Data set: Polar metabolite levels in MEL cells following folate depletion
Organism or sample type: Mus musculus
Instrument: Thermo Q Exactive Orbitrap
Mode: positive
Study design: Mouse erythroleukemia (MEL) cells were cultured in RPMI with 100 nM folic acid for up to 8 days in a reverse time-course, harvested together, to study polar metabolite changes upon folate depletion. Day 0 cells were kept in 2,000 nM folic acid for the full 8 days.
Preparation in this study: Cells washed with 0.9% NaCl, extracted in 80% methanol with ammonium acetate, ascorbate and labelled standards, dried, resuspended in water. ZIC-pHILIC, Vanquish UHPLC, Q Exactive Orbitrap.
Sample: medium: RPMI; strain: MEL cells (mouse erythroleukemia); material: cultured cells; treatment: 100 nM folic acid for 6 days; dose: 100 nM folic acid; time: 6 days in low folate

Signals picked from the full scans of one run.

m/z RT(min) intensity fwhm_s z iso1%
395.161 9.93 4.9e5 9 - -
90.055 9.93 3.3e5 18 - -
279.686 9.93 1.8e5 13 - -
378.123 9.93 1.8e5 7 - -
501.151 9.93 1.8e5 9 - -
353.119 9.93 1.8e5 7 - -
333.076 9.93 1.6e5 7 - -
369.073 9.93 1.6e5 11 - -
535.123 9.94 5.5e4 18 - -
184.057 9.96 6.2e5 9 - -
345.105 9.96 5.8e5 13 1 15
446.068 9.96 5.4e5 15 - -
148.079 9.96 4.9e5 21 - -
297.043 9.96 1.5e5 9 - -
354.112 9.96 1.5e5 11 1 9
285.119 9.96 1.5e5 11 - -
263.002 9.96 1.5e5 13 - -
327.007 9.96 1.4e5 7 - -
318.177 9.96 1.1e5 11 - -
176.103 10.00 3.0e5 11 - -
319.044 10.00 1.9e5 9 - -
266.115 10.00 1.7e5 6 - -
440.133 10.00 1.6e5 7 - -
291.068 10.00 1.4e5 7 - -
297.588 10.00 1.3e5 14 - -
418.204 10.00 1.1e5 7 - -
490.177 10.00 1.0e5 11 - -
286.113 10.00 9.9e4 11 - -
374.096 10.00 9.7e4 11 - -
404.069 10.00 9.3e4 7 - -
383.039 10.00 9.2e4 11 - -
485.150 10.00 8.9e4 7 - -
482.198 10.00 8.9e4 11 - -
430.229 10.00 8.3e4 7 - -
347.063 10.00 8.1e4 18 - -
283.059 10.00 7.7e4 14 - -
447.345 10.00 7.5e4 9 - -
284.032 10.02 1.0e5 11 - -
560.078 10.04 4.0e5 11 - -
174.040 10.04 3.8e5 39 - -
303.067 10.04 2.3e5 9 - -
167.154 10.04 2.2e5 113 - -
351.041 10.04 1.7e5 16 - -
256.013 10.04 1.7e5 21 - -
441.138 10.04 1.1e5 11 - -
313.176 10.04 1.1e5 7 - -
352.055 10.04 9.8e4 9 - -
274.069 10.04 9.5e4 9 - -
464.120 10.04 8.8e4 7 - -
339.092 10.04 8.7e4 7 - -
278.087 10.04 8.5e4 14 - -
306.129 10.04 7.7e4 7 - -
468.050 10.04 7.4e4 7 - -
332.280 10.04 7.1e4 9 - -
541.188 10.04 7.0e4 5 - -
371.327 10.04 6.9e4 7 - -
486.134 10.04 6.8e4 5 - -
504.179 10.04 6.8e4 9 - -
335.063 10.04 6.7e4 7 - -
300.645 10.04 6.2e4 9 - -
390.073 10.04 6.1e4 7 - -
360.150 10.06 2.2e5 18 - -
115.123 10.08 4.8e5 69 - -
197.041 10.08 3.6e5 11 - -
156.026 10.08 3.4e5 9 - -
162.076 10.08 2.8e5 23 - -
199.021 10.08 2.7e5 14 - -
332.046 10.08 2.4e5 10 1 30
266.087 10.08 2.3e5 17 - -
131.118 10.08 2.2e5 25 - -
289.051 10.08 1.9e5 7 - -
760.584 10.08 1.9e5 30 - -
195.123 10.08 1.7e5 435 - -
348.024 10.08 1.6e5 9 - -
178.043 10.08 1.5e5 14 - -
611.098 10.08 1.4e5 23 - -
305.029 10.08 1.4e5 6 - -
90.091 10.08 1.4e5 16 - -
204.098 10.08 1.4e5 37 - -
344.206 10.08 1.2e5 9 - -
262.139 10.08 1.1e5 9 - -
420.332 10.08 1.0e5 33 - -
282.063 10.08 1.0e5 9 - -
325.119 10.08 7.6e4 7 - -
256.175 10.08 7.3e4 7 - -
343.295 10.08 6.9e4 7 - -
476.160 10.08 6.9e4 9 - -
331.111 10.08 6.8e4 7 - -
325.049 10.08 6.8e4 7 - -
347.050 10.08 6.6e4 7 - -
526.431 10.08 6.4e4 23 - -
292.141 10.08 6.4e4 7 - -
348.043 10.08 6.4e4 9 - -
469.018 10.08 6.2e4 14 - -
271.103 10.10 1.6e5 13 - -
365.105 10.10 1.3e5 11 - -
364.064 10.10 7.6e4 5 - -
256.075 10.10 7.2e4 9 - -
341.027 10.10 6.1e4 11 - -
165.088 10.11 5.9e5 46 - -
